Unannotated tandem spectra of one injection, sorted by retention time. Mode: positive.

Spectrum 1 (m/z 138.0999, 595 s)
97.095:10|121.077:7|121.100:2|121.115:3|138.100:100

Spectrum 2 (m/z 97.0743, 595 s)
96.485:2|97.076:100

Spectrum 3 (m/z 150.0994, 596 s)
80.946:16|82.944:32|109.074:19|110.069:15|133.076:34|135.106:22|150.100:100

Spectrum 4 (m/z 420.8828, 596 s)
158.965:41|216.921:100|221.931:7|222.909:24|226.950:63|228.945:17|240.915:25|280.926:19|284.905:24|308.909:32|311.230:10|313.095:15|352.900:21

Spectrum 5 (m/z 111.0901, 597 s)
110.017:5|110.070:55|110.093:11|111.092:100

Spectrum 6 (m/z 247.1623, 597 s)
106.135:5|124.087:100|165.112:8|188.111:4|189.112:7|206.136:9|247.166:44

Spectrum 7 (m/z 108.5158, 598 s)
75.946:12|86.004:20|88.000:9|88.023:72|89.006:18|89.961:41|90.946:11|96.010:34|97.009:43|97.027:18|98.012:100|98.960:15|100.012:18|101.009:30|105.013:23|106.019:19

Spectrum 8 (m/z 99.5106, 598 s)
76.936:9|79.019:13|88.005:25|88.023:100|91.030:12|96.008:12|97.010:88|97.028:67|98.007:11

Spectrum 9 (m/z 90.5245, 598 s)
79.021:31|88.022:100

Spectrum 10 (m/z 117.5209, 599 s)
94.945:63|99.002:100|102.945:88

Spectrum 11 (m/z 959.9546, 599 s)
225.795:1|318.200:3|495.307:1|581.945:3|582.081:2|713.389:3|723.049:5|728.690:4|734.751:4|795.684:1|861.798:1|875.669:4|897.487:5|902.195:4|912.601:4|916.139:4|939.649:1|959.965:100

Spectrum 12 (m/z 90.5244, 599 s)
79.019:42|87.000:8|88.023:100

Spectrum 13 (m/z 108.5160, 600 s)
77.997:36|86.002:28|87.003:100|88.004:33|88.021:26|89.961:18|90.947:26|97.008:20|97.935:33|99.013:26|105.934:19|107.015:36

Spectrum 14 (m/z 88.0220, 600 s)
88.024:100

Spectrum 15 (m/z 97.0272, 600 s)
87.006:100|89.509:87|94.848:60

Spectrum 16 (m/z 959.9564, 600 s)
254.142:2|412.799:7|704.969:1|724.600:2|810.628:3|846.423:2|851.543:3|855.171:5|877.952:4|894.500:2|948.541:2|959.966:100

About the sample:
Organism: Homo sapiens
Mass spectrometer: maXis
Clinical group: healthy
Extract: ethanol-water 1:1
Method: C18 reverse phase, ESI positive, maXis
Material: facial skin swab
Study: Shiseido skin samples
MassIVE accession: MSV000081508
